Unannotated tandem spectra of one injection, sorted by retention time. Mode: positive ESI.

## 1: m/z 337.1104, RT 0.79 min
99.9593 100; 285.0267 100; 208.9883 96; 188.0700 91; 335.2018 87

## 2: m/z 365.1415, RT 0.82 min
365.1367 100; 207.0643 6; 156.0790 6; 118.0674 5; 316.0110 5
136.0770 5; 187.0708 5; 317.0119 5; 243.1053 4

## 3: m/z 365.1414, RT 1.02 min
365.1359 100; 321.1314 6; 341.0952 5; 121.0630 5; 196.9937 5
305.2436 5; 363.1371 5; 177.0524 5

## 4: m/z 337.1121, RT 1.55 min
335.1707 100; 335.2161 40; 292.0066 38

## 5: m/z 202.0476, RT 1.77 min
175.0323 100; 141.9580 45; 140.1070 35; 107.9505 30; 176.9703 30
131.0598 29; 159.9692 29; 116.9639 28; 149.9873 28; 129.9144 27
137.0993 27; 180.0196 27; 115.9775 26; 135.9472 26

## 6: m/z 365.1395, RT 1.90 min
365.1371 100; 105.0351 12; 306.2757 8; 252.0928 6; 218.1396 6
303.1401 6; 324.2095 6; 250.0861 6; 167.0780 5; 199.0077 5
244.1046 5; 281.8267 5; 363.1556 5; 363.2010 4

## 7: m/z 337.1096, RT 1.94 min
337.1056 100; 335.1694 13; 335.1178 12; 251.1184 8; 206.0611 8
272.0143 7; 162.9814 7; 179.0098 7; 215.1344 7; 279.1164 7
264.8742 6; 313.1920 4

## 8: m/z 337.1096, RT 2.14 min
337.1047 100; 165.0592 10; 335.1501 9; 300.1414 8; 170.0750 8
226.1190 8; 196.0376 7; 151.0604 6; 257.2518 6; 263.1300 6
285.0836 6

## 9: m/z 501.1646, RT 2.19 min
499.2025 100; 145.0037 80; 192.0688 80; 98.0936 77; 281.1318 73
379.0798 73; 282.1471 70; 364.1299 70; 95.0594 67; 255.9713 67
291.1035 67; 303.1107 67; 389.0579 67; 472.0880 67

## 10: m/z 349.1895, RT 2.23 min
349.1848 100; 185.0794 17; 154.0612 11; 249.1220 9; 155.0375 9
186.0835 6; 125.0601 6; 153.0583 6; 170.0958 6; 206.1269 6
251.1029 6; 275.0659 6; 295.1578 6; 98.9818 5

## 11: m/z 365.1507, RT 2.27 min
363.1636 100; 148.0190 26; 302.1459 25; 171.1162 23; 325.1732 23
231.0999 22; 319.1355 22; 123.0440 21; 260.7103 21; 309.1320 21
331.1336 21; 120.0544 20; 164.9162 20; 225.1842 20

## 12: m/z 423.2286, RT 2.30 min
247.0895 100; 335.1798 89; 350.1167 86; 366.3984 86; 155.0399 82
169.1221 82; 239.1200 82; 257.2677 82; 357.1979 82; 369.1588 82
148.0722 79; 209.0658 79; 313.2072 79; 142.9403 75

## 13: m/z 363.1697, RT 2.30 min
105.0331 100; 163.0755 57; 164.0744 57; 155.1068 52; 210.1481 52
344.1788 52; 202.0850 50; 303.0851 50; 341.1851 50; 247.0957 48
303.1178 48; 122.0756 45; 135.0584 45; 165.0566 45

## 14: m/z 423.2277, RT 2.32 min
381.4605 100; 134.0460 67; 105.0678 61; 250.0862 61; 414.7305 61
331.2206 58; 375.2306 58; 415.0909 58; 267.2709 56; 359.2337 56
189.0337 53; 239.0771 53; 241.0034 50; 210.1079 47

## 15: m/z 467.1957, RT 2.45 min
281.1365 100; 434.1440 52; 147.0435 50; 169.1223 50; 305.0942 48
375.1345 48; 411.0907 48; 378.0694 46; 387.1588 46; 198.0835 44
237.1169 44; 265.0719 44; 295.1613 44; 421.2953 44

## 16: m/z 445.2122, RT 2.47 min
265.1444 100; 247.1328 18; 266.1483 18; 195.0369 9; 133.0833 8
203.1039 8; 127.0368 8; 385.1389 8; 149.0974 7; 252.1436 7
248.1336 7; 387.1348 6; 411.2216 6; 107.0867 6

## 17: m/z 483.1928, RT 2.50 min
481.2585 100; 315.1200 18; 332.0789 10; 407.1659 10; 133.0523 9
309.1148 9; 415.1560 8; 437.6765 8; 122.0406 8; 282.1108 8
312.1282 8; 344.1128 8; 429.2079 8; 245.0781 8

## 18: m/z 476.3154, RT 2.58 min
459.2799 100; 476.3139 37; 221.1381 28; 177.1135 27; 133.0867 23
460.2851 20; 265.1681 20; 309.1886 19; 461.2843 11; 303.0538 9
297.1500 8; 415.2505 8; 211.0771 7; 173.0827 6

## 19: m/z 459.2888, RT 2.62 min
133.0866 100; 177.1119 68; 221.1403 45; 265.1654 35; 371.2296 22
134.0935 18; 415.2478 18; 283.1757 15; 175.1027 12; 145.0684 11
110.0594 9; 325.1590 9; 379.6531 9; 95.0537 9

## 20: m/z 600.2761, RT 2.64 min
249.1124 100; 267.1234 46; 187.0764 26; 227.0866 17; 268.1250 15
435.1470 15; 587.3222 15; 289.0754 14; 251.1298 13; 365.1417 13
268.2176 11; 190.0656 11; 282.1306 11; 160.0556 10

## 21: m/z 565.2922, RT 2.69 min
547.3325 100; 133.0842 42; 548.3307 39; 177.1120 33; 309.1963 28
248.9399 19; 397.8521 19; 184.0024 18; 360.1838 18; 125.0235 17
188.0972 17; 549.3347 17; 130.0571 16; 266.1620 16

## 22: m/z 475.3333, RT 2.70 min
134.0575 100; 215.9459 100; 181.0532 92; 291.1240 92; 457.1880 85
473.3288 85; 216.0423 81; 261.1085 81; 362.2444 81; 413.9453 81
197.0828 77; 473.2485 77; 199.1817 73; 207.1328 73

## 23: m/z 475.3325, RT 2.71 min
475.3257 100; 149.0633 6; 187.9473 5; 272.1422 5; 163.0780 5
177.1130 4; 277.1420 4; 208.1354 4; 279.1370 4; 303.0659 4
460.2198 4; 169.0498 4; 333.0684 4; 361.0560 4

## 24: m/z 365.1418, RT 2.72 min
185.0820 100; 331.1431 67; 301.1480 65; 181.1228 57; 218.1661 54
129.0547 50; 169.0756 50; 92.0520 46; 320.2304 46; 363.2201 46
132.0783 43; 230.0101 43; 111.0481 41; 217.1249 41

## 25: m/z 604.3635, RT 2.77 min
587.3286 100; 588.3319 28; 591.3552 19; 133.0849 15; 287.1461 12
365.1287 11; 305.1695 8; 199.0919 8; 589.3290 7; 543.2950 7
177.1113 6; 501.1089 5; 409.2463 5; 167.0741 5

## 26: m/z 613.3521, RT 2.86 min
155.0647 100; 328.1125 93; 610.3878 85; 150.0919 78; 269.1235 78
285.1340 78; 305.2052 78; 213.0662 74; 593.3660 70; 597.2746 70
267.1568 67; 455.2843 67; 611.3323 67; 610.3187 59

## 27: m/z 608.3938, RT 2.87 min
591.3594 100; 592.3529 32; 267.1561 25; 593.3651 14; 594.3604 13
309.1923 13; 547.3371 13; 146.0519 11; 265.0977 11; 305.0640 11
243.1211 10; 460.2796 10; 138.0624 10; 365.1491 10

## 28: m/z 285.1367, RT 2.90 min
187.1749 100; 114.0946 76; 177.1617 71; 237.1015 71; 103.0761 61
140.1069 61; 182.9980 59; 249.0968 59; 97.9913 56; 181.0881 56
283.1326 54; 135.0815 51; 149.1338 51; 171.1345 51

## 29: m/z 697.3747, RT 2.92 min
694.4122 100; 217.0517 87; 195.1257 74; 105.0372 71; 221.1333 71
210.1107 68; 351.1816 68; 237.1015 65; 318.0214 65; 338.1091 65
353.1627 65; 167.0704 61; 307.0906 61; 491.2292 61

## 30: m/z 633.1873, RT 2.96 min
633.1780 100; 133.0860 36; 177.1135 36; 211.0975 12; 387.1000 12
525.5715 11; 393.1940 10; 215.0005 9; 344.1606 9; 175.1040 9
630.1978 9; 355.1421 9; 515.1633 9; 117.0929 8

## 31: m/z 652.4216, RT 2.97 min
652.4131 100; 635.3854 47; 636.3938 24; 133.0853 19; 650.3605 10
347.0679 9; 177.1099 9; 221.1351 9; 265.1691 9; 633.2578 9
266.1625 9; 309.1911 9; 365.1327 8; 637.3954 8

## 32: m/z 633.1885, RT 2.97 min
633.1819 100; 133.0886 15; 393.1924 12; 367.2023 9; 365.1422 8
324.0811 8; 174.0023 7; 612.2504 7; 183.9514 7; 212.1011 7
177.1193 7; 181.0480 7; 186.0661 7; 221.1398 7

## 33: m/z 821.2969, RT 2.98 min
633.1759 100; 634.1849 41; 635.1782 12; 636.1813 12; 655.6849 12
661.1818 12; 153.0217 11; 459.1205 11; 261.0478 10; 484.1073 10
375.0923 10; 163.0731 9; 281.0633 9; 181.0294 8

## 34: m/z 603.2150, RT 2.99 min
415.1648 100; 245.0693 53; 227.0584 46; 263.0809 39; 331.1206 30
190.0629 27; 197.0823 27; 265.1083 26; 209.0464 20; 264.0836 20
417.1725 19; 124.0540 18; 125.0636 17; 416.1668 17

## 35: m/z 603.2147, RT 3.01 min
415.1645 100; 603.2057 50; 263.0798 42; 245.0697 36; 227.0595 32
416.1703 14; 209.0509 11; 228.0651 8; 163.0374 6; 210.0559 6
417.1735 5; 445.7700 5; 199.0583 5; 211.0454 5

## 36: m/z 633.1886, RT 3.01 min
633.1803 100; 631.2375 17; 465.1336 10; 147.0676 9; 155.0870 9
293.1392 8; 329.2011 8; 631.1262 8; 262.1473 7; 291.1377 7
337.1337 7; 398.1523 7; 223.0562 7; 267.1735 7

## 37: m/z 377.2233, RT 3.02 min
189.1137 100; 171.1025 78; 190.1146 15; 125.0976 12; 177.1111 9
172.1073 8; 97.1018 6; 211.0974 5; 181.0461 5; 133.0873 4
212.1675 4; 199.0976 4; 102.0693 4; 259.1750 4

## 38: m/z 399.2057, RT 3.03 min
211.0951 100; 212.0988 19; 397.2120 17; 383.1663 14; 177.1124 14
227.0618 8; 153.0929 7; 350.0387 6; 397.1794 6; 99.0589 6
130.1048 5; 184.0807 5; 213.0683 5; 219.1231 5

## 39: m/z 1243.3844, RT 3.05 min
633.1764 100; 634.1788 32; 303.0857 20; 612.1970 13; 611.1892 11
631.1544 10; 635.1825 10; 331.0973 7; 613.2031 6; 667.1508 6
1020.3175 5; 1241.0540 5; 147.0676 5; 322.0689 5

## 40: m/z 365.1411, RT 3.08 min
133.0854 100; 167.0163 83; 225.1453 83; 102.0672 80; 216.1883 80
331.1712 71; 269.0776 69; 176.0746 66; 243.0929 66; 177.1118 63
94.9548 60; 131.0543 60; 135.1299 60; 206.1324 60

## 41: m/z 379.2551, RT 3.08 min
373.2122 100; 370.7345 43; 371.2382 33; 362.2174 32; 373.7156 27
133.0849 25; 293.1831 17; 377.1921 15; 177.1116 14; 345.1581 10
318.1877 10; 358.1528 10; 252.9141 10; 355.2278 10

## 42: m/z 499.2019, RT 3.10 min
133.0865 100; 173.0800 73; 460.2205 72; 337.0955 50; 497.2445 50
159.0435 43; 241.1347 42; 318.1523 42; 255.0306 40; 327.1910 40
375.2066 40; 379.1803 40; 448.2579 40; 95.1156 38

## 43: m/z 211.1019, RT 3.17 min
149.0603 100; 105.0340 38; 150.0647 13; 106.0373 7

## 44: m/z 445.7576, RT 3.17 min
233.0792 100; 234.0826 28; 437.2360 27; 437.7359 12; 435.2577 9
235.0741 9; 434.7605 8; 133.0848 7; 331.1735 5; 426.2543 5
307.1929 5; 426.7398 5; 371.2321 5; 443.1829 4

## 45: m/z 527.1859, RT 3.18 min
181.0498 100; 185.0811 32; 199.0608 28; 154.0604 22; 343.1002 20
182.0533 18; 140.0481 12; 153.0546 12; 137.0632 11; 155.0721 9
200.0635 9; 111.0376 8; 127.0434 8; 250.0768 8

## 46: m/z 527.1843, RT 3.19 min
181.0503 100; 343.1018 37; 185.0816 29; 154.0628 19; 153.0569 14
199.0605 13; 125.0593 9; 211.0742 7; 140.0505 7; 293.1003 6
325.0926 6; 182.0514 6; 139.0393 5; 145.0971 5

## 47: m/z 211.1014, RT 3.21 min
149.0601 100; 105.0343 37; 150.0629 14; 106.0402 6; 151.0644 3

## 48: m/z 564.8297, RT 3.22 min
556.3087 100; 553.8268 97; 554.3348 73; 562.8422 62; 556.8080 58
133.0865 48; 545.3156 47; 562.3376 45; 393.2021 44; 239.1459 42
492.1810 40; 293.1375 38; 517.1365 36; 95.0518 34

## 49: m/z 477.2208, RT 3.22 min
297.1496 100; 279.1373 65; 298.1521 20; 211.0755 15; 223.0767 13
280.1442 12; 237.0918 12; 231.0856 10; 251.1003 9; 315.1585 8
238.0992 8; 213.0937 7; 191.0818 7; 261.1290 7

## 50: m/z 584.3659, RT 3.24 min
578.3212 100; 575.8455 58; 576.3453 57; 578.8187 43; 576.8511 37
393.2104 31; 133.0846 28; 349.1836 24; 111.0502 18; 195.1266 18
567.3322 18; 577.3423 18; 481.2642 17; 578.2601 17

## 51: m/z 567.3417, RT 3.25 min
133.0874 100; 556.3178 96; 548.2814 69; 565.2936 69; 480.6538 60
155.0646 56; 181.0510 56; 294.1645 56; 327.1995 56; 365.1342 56
430.0977 56; 487.1922 56; 470.7716 53; 531.8477 53

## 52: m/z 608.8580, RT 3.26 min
600.3319 100; 597.8531 67; 606.3734 48; 600.8344 34; 606.8720 32
525.3067 22; 365.1374 18; 133.0869 16; 601.3293 15; 598.3539 14
419.2325 13; 465.1363 13; 331.1821 12; 459.2349 12

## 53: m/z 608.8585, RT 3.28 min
606.3693 100; 600.8352 67; 600.3359 54; 606.8689 54; 597.8591 48
393.2125 30; 598.8599 28; 601.3399 26; 598.3549 23; 305.1552 18
521.2621 18; 599.3650 18; 437.2283 17; 565.2655 17

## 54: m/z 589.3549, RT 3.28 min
587.3394 100; 586.8291 73; 567.3257 53; 243.1190 47; 177.1156 44
337.1057 44; 474.7138 42; 91.0476 41; 514.7838 39; 294.1713 38
97.1037 36; 514.2877 36; 199.0925 35; 209.1779 35

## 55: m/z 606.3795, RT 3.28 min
597.8594 100; 600.3356 62; 600.8324 56; 601.3394 51; 598.3546 47
599.3535 39; 481.2643 38; 598.8513 33; 365.1376 28; 295.1097 23
393.2129 22; 437.2325 21; 371.1648 19; 307.1566 18

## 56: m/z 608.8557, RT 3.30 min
606.3701 100; 600.3360 78; 606.8716 73; 598.3619 70; 600.8295 47
597.8578 45; 393.2118 39; 601.3319 34; 589.3341 33; 155.0720 32
437.2350 31; 590.3582 31; 598.8535 28; 303.0880 25

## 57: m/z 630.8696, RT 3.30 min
622.3450 100; 628.3799 77; 628.8849 69; 620.3660 57; 622.8450 44
393.2005 38; 619.8654 35; 611.8658 31; 133.0870 30; 283.1786 30
394.2068 25; 419.2352 23; 629.2315 22; 136.0861 21

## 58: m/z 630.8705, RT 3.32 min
628.3842 100; 628.8849 89; 622.3528 57; 619.8680 51; 622.8502 45
620.3756 29; 133.0871 20; 365.1384 17; 525.2855 16; 415.2285 13
620.8728 12; 207.1333 12; 481.2660 11; 102.0713 11

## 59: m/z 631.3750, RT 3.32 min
628.3820 100; 628.8802 73; 620.3743 71; 622.8439 56; 365.1351 53
622.3442 53; 217.1034 39; 133.0863 38; 623.3500 30; 393.2083 29
611.3488 26; 621.3687 26; 619.8680 25; 481.2608 24

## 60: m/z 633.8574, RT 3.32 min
630.8572 100; 631.3627 64; 631.8626 45; 622.8566 36; 622.3431 33
630.3309 25; 481.2551 16; 623.3571 14; 325.1074 13; 177.1130 12
113.0621 12; 239.0954 9; 214.1150 8; 233.0807 8

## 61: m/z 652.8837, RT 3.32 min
650.9017 100; 650.3992 95; 641.8856 90; 337.1004 88; 644.3596 74
305.1588 69; 644.8559 55; 642.8842 48; 133.0861 44; 481.2581 42
549.2781 39; 217.1073 38; 517.2452 35; 474.3544 34

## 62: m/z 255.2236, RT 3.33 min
255.2196 100; 95.0847 5; 123.1159 5; 230.0435 4; 231.0546 4
149.0569 3; 137.0597 3; 201.0266 3; 253.1241 3; 93.0715 3
219.1271 3; 224.1026 3; 235.0426 3; 237.2226 3

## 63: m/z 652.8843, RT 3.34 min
650.8920 100; 337.1025 62; 650.3903 57; 641.8814 43; 133.0840 34
642.3856 32; 481.2563 29; 177.1116 24; 261.1281 23; 644.3650 23
565.2835 21; 644.8571 21; 437.2404 19; 483.2837 18

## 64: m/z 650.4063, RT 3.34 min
644.3622 100; 337.1049 95; 644.8616 65; 481.2663 52; 349.1820 51
641.8849 51; 351.1852 47; 217.1073 45; 633.8760 42; 175.0989 40
195.1201 38; 235.1005 36; 133.0842 35; 642.3785 34

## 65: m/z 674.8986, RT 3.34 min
674.8887 100; 672.9125 62; 672.4125 50; 666.3648 43; 393.2073 35
437.2265 28; 655.8828 28; 664.3926 27; 666.8702 27; 643.3364 21
313.1756 20; 283.1754 19; 217.1004 18; 638.2885 18

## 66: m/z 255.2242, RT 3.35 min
219.1061 100; 123.1151 67; 221.1244 64; 155.1662 62; 181.0747 59
85.0655 56; 105.0331 56; 137.0946 56; 149.0986 56; 164.0798 56
173.1534 56; 185.0774 56; 191.1784 56; 203.1152 56

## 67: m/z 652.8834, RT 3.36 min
652.8742 100; 650.3973 52; 641.8840 35; 650.8969 25; 644.3669 18
313.1635 18; 642.3833 17; 642.8937 16; 133.0872 14; 337.1040 13
177.1137 12; 437.2342 11; 644.8574 8; 645.3760 8

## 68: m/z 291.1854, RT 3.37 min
201.1131 100; 183.1017 21; 111.0442 21; 129.0548 21; 273.1717 17
202.1181 13; 101.0575 9; 248.1269 7; 130.0594 6; 135.1175 6
199.0807 6; 259.0917 6; 106.0809 5; 111.0795 5

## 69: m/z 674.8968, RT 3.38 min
672.9121 100; 672.4088 64; 133.0872 42; 666.8765 40; 666.3690 34
664.8981 24; 349.1825 23; 481.2622 22; 664.3947 21; 365.1389 20
663.8948 19; 177.1095 17; 166.0901 16; 305.1620 16

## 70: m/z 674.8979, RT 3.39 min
672.4084 100; 672.9116 81; 663.8954 39; 666.8779 39; 664.4000 32
664.8951 29; 666.3745 26; 365.1356 23; 133.0877 22; 481.2587 15
187.0897 15; 337.1081 14; 323.1365 13; 313.1664 13

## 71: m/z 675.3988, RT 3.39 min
672.9079 100; 672.4062 98; 133.0859 55; 666.3710 32; 666.8755 32
365.1383 29; 261.1359 27; 652.3452 26; 667.3822 24; 569.3169 22
337.1012 21; 664.4001 21; 673.4130 21; 181.0466 20

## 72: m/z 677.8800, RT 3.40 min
674.8879 100; 677.8699 99; 675.3853 49; 675.8925 23; 365.1355 15
349.1849 14; 133.0868 13; 481.2630 13; 305.1550 13; 393.2162 12
666.8735 12; 177.1070 10; 674.3564 10; 676.1667 10

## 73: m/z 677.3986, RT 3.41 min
674.8841 100; 675.3839 60; 365.1361 44; 675.1479 31; 675.8892 29
366.1391 25; 674.3551 25; 477.2252 19; 337.1035 19; 133.0869 18
525.2867 18; 131.0726 16; 333.1765 15; 437.2317 15

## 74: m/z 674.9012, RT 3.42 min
181.0487 100; 365.1366 80; 663.8896 43; 313.0903 39; 672.9153 39
133.0870 38; 177.0548 35; 343.0982 35; 182.0551 33; 337.0997 30
672.4042 27; 673.2410 24; 199.0694 23; 199.1143 22

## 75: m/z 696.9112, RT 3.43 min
694.4203 100; 694.9272 60; 686.4100 26; 688.3795 24; 688.8920 23
685.9062 20; 437.2377 20; 133.0872 18; 522.2673 15; 375.2198 14
391.1038 14; 695.2861 14; 337.1058 13; 677.4078 12

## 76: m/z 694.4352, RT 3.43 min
133.0850 100; 686.4230 95; 688.3920 63; 685.9232 62; 437.2352 60
525.2900 59; 393.2027 56; 137.0620 51; 677.3849 51; 305.1611 50
481.2661 49; 613.3433 49; 155.0622 47; 688.8817 47

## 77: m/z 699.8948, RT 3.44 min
696.8961 100; 697.4011 66; 697.9010 39; 697.2452 28; 133.0847 18
149.0973 16; 689.4016 16; 696.8241 15; 698.2473 14; 698.3914 13
688.3767 13; 163.0779 13; 438.2419 13; 181.0493 12

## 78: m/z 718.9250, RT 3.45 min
716.4362 100; 716.9371 76; 133.0863 42; 243.1268 27; 708.4233 24
181.0482 20; 481.2617 20; 708.9305 20; 707.9236 19; 699.4236 19
239.1432 17; 177.1150 15; 369.7322 15; 89.0629 15

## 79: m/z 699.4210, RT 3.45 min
697.2468 100; 697.4065 94; 696.9017 69; 133.0863 67; 688.8713 48
155.0697 46; 697.9114 45; 337.1049 42; 696.3630 35; 437.2451 33
283.1401 30; 311.0262 30; 457.0267 30; 481.2651 29

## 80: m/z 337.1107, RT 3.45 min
335.1862 100; 257.0446 60; 281.1397 56; 113.0579 53; 105.0718 51
155.1118 49; 181.0480 49; 169.1972 47; 185.0747 47; 251.0209 47
315.1243 47; 335.1275 35

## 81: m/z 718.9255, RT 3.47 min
716.4336 100; 710.4056 37; 716.9301 35; 710.8954 26; 481.2611 25
305.1566 21; 708.4291 20; 708.9315 19; 437.2389 19; 525.2803 19
239.1540 16; 707.9132 16; 133.0851 14; 107.0497 12

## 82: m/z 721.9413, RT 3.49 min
719.4112 100; 133.0860 93; 718.8854 91; 139.0406 89; 710.3851 73
482.2944 64; 625.6243 61; 291.1614 59; 409.2304 59; 426.2391 59
569.3196 59; 299.1298 57; 375.2099 57; 426.7154 57

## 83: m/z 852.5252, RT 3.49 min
543.9576 100; 706.4464 100; 105.0706 90; 850.0455 85; 850.4911 82
240.0352 74; 807.9868 74; 623.7559 72; 407.7276 69; 137.0947 64
405.0944 64; 411.0826 64; 200.1201 62; 547.1884 62

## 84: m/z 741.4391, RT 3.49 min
738.4478 100; 738.9408 84; 741.4297 80; 732.4052 58; 349.1808 44
525.2827 33; 739.4547 23; 133.0865 21; 239.1478 20; 738.6050 20
393.2109 19; 526.2969 19; 306.9304 18; 633.9865 18

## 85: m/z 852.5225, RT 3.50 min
852.5106 100; 808.0023 6; 107.0517 6; 706.4357 6; 554.5375 5
837.3125 4; 135.0838 4; 696.8915 4; 385.2441 4; 643.2609 4
647.7615 4; 383.8990 4; 471.9588 4; 850.0554 4

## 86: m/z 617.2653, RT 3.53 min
617.2569 100; 615.7572 11; 416.8871 8; 307.1985 8; 158.1047 7
350.1910 7; 366.0293 7; 229.1485 7; 321.1596 7; 324.2059 7
375.2035 7; 109.0584 7; 161.1011 6; 231.0757 6

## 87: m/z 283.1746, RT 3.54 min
107.0499 100; 108.0527 18; 189.1277 18; 133.0643 14; 211.0733 12
281.1542 12; 225.0921 8; 147.0818 8; 148.0818 7; 171.0771 6
263.1529 5; 153.0731 4; 190.1286 4; 219.1091 4

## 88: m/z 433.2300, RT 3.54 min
307.1706 100; 107.0497 30; 308.1720 29; 131.0502 26; 361.1799 25
187.1125 22; 349.1762 20; 121.0658 14; 362.1820 11; 189.1243 11
185.0605 11; 213.1337 10; 379.1897 9; 269.2179 9

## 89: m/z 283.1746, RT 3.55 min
107.0493 100; 189.1288 22; 147.0808 21; 281.1534 13; 108.0514 12
211.0763 11; 225.0904 11; 133.0681 10; 194.0662 9; 117.0670 8
128.0651 8; 191.0508 7; 243.0738 7; 148.0830 7

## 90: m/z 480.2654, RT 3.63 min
283.1696 100; 284.1695 26; 147.0412 16; 107.0496 15; 95.0169 12
456.9080 12; 189.1307 10; 155.0995 10; 291.1345 10; 115.0048 10
190.1343 10; 356.1282 10; 477.2291 10; 107.0888 9

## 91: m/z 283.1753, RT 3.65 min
107.0500 100; 189.1277 20; 147.0909 10; 283.1733 9; 109.0668 6
121.0664 6; 159.1366 6; 177.0604 6; 258.1042 6; 108.0520 5
109.1001 5; 237.0374 5; 107.1218 5; 133.0949 5

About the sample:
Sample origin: Homo sapiens
Acquired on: maXis
Preparation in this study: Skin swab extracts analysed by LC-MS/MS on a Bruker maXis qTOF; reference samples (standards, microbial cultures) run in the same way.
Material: skin swab
Dataset: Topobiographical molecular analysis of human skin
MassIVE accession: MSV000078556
